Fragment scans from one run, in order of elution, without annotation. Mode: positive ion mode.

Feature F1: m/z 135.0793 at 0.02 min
strong (>30%): 93.045 94.053 135.079
medium (5-30%): 84.033
weak (<5%): 68.038 81.045 83.025 95.061 107.050 109.040

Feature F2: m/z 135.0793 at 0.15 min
strong (>30%): 93.045 94.053 135.079
medium (5-30%): 84.033
weak (<5%): 68.038 83.025 95.061 107.050

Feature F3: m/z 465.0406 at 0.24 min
strong (>30%): 381.079
medium (5-30%): 122.925 136.940 419.034
weak (<5%): 148.940 166.951 256.982 269.145 398.975

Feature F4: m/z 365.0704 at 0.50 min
strong (>30%): 185.042 203.053
medium (5-30%): 365.071
weak (<5%): 117.846 221.062

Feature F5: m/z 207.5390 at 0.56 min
strong (>30%): 120.081 137.023
medium (5-30%): 84.960 98.976 116.986 128.986 166.086 179.034 196.031
weak (<5%): 56.966 73.065 79.064 103.055 131.049 134.997 143.002 146.996 161.012 177.007 178.020

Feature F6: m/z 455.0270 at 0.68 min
strong (>30%): 163.039 252.979
medium (5-30%): 135.044 145.029 164.043 234.968 276.977 302.994 330.990 409.022
weak (<5%): 83.050 89.039 91.963 117.034 275.973 312.980 326.994 338.402 345.004 354.990 363.016 372.999

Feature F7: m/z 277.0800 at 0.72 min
strong (>30%): 253.881 277.079
medium (5-30%): 56.966 180.888 197.891 213.886 215.901
weak (<5%): 53.909 55.935 56.999 59.896 70.006 71.054 76.039 241.882

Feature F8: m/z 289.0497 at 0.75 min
strong (>30%): 261.055 279.065
medium (5-30%): 56.966 84.960 90.977 174.022 192.033 206.048 210.044 215.049 217.065 222.044 233.060 235.076 289.050
weak (<5%): 127.040 132.080 153.018 215.069 237.908 243.043 243.066

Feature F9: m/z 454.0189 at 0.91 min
strong (>30%): 139.039 163.039 275.971
medium (5-30%): 91.969 107.049 135.044 145.028 149.060 235.976 252.979 275.091 304.003 362.009 364.024 408.013
weak (<5%): 205.965 234.967 249.956 274.078 285.992 301.986 302.993

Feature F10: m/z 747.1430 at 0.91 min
strong (>30%): 163.039 237.006 255.017 273.028 429.072 747.143
medium (5-30%): 56.966 89.040 135.044 143.001 145.028 161.012 186.992 189.006 231.016 289.030 375.040 393.048 411.058 593.161 695.640

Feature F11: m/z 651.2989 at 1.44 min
strong (>30%): 329.147 651.299
medium (5-30%): 122.058 369.139 499.251
weak (<5%): 91.963 95.035 108.042 109.050 119.844 153.100 178.167 180.086 212.077 299.136 311.136 327.129 328.138 341.147 363.202 641.548

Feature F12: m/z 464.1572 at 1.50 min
strong (>30%): 131.049 163.075
medium (5-30%): 103.054

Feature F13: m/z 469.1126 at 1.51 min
strong (>30%): 140.068 469.113
medium (5-30%): 74.097 131.049 185.057 307.044
weak (<5%): 103.054 114.089 144.993 163.075 185.042 290.166

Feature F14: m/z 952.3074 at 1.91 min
strong (>30%): 147.044 293.101
medium (5-30%): 83.050 287.054
weak (<5%): 69.034 103.041 111.044 119.049 169.049 173.059 179.009 215.068 269.042 275.091 599.720 659.772

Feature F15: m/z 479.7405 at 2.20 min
strong (>30%): 445.746
medium (5-30%): 90.977 95.102 98.097 138.864 159.042 183.853 215.787 333.669 398.341 406.697 446.248 454.197 456.735

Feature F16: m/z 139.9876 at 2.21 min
strong (>30%): 74.097 116.972
medium (5-30%): 56.966 57.936 98.985 114.089
weak (<5%): 111.969 129.979

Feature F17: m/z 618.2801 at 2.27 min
strong (>30%): 307.096 308.067 325.107 351.086
medium (5-30%): 114.091 115.087 121.065 131.118 138.091 157.097 201.055 252.724 265.085 278.058 292.073 293.080 319.059 323.091 455.214 481.198 488.168 618.283

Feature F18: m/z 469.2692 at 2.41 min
strong (>30%): 469.269
medium (5-30%): 110.084 111.092 124.099
weak (<5%): 110.077 135.080 233.917 331.680 379.200

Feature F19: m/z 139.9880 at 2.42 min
strong (>30%): 74.097
medium (5-30%): 56.966 114.089 116.972
weak (<5%): 57.936 77.914 94.066 111.968 129.980

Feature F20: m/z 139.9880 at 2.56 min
strong (>30%): 74.097
medium (5-30%): 56.966 114.089 116.972
weak (<5%): 57.936 82.063 94.066 98.985 111.969 129.980

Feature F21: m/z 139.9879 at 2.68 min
strong (>30%): 74.097
medium (5-30%): 56.966 57.936 114.089 116.972
weak (<5%): 58.066 81.034 98.060 98.985 111.969 122.061 129.979

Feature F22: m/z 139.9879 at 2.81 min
strong (>30%): 74.097
medium (5-30%): 56.966 114.089 116.972
weak (<5%): 57.936 70.943 98.985 111.969 122.060 129.979

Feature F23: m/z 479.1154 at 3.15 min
strong (>30%): 479.116
medium (5-30%): 341.105 397.131 433.111
weak (<5%): 115.982 123.062 131.002 141.014 149.011 238.996 248.122 367.120 393.088 443.135

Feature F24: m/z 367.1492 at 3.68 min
strong (>30%): 367.149
weak (<5%): 63.952 101.985 215.211 218.111 315.887 328.734 343.882

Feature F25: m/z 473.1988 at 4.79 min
strong (>30%): 172.952 473.197
medium (5-30%): 154.942 190.963 210.968 228.978 319.193 337.204 455.182
weak (<5%): 50.012 60.918 176.072

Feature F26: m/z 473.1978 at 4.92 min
strong (>30%): 172.952 473.198
medium (5-30%): 154.942 190.963 210.967 228.979 319.193 337.205 455.186
weak (<5%): 68.947 135.893 136.931 229.000 246.989 370.814 399.160 417.174 464.872

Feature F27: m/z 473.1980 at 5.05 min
strong (>30%): 172.952 473.197
medium (5-30%): 136.931 154.941 190.963 210.968 228.978 319.193 337.205 455.184
weak (<5%): 312.175 340.395 408.252

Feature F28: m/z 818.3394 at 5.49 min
strong (>30%): 57.034 131.034
medium (5-30%): 135.081 173.096 219.104 265.108 457.151 577.243 818.336
weak (<5%): 296.174 424.949 474.173 667.832

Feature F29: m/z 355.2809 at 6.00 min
strong (>30%): 355.281
medium (5-30%): 59.928 111.007 218.868 308.899 325.881 326.908 331.916

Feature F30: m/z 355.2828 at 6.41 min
strong (>30%): 355.282
medium (5-30%): 218.869 308.899 331.917

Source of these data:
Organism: Solanum tuberosum
Instrument: Orbitrap
Extract: methanol with 1% acetic acid
Material: tuber skin (periderm)
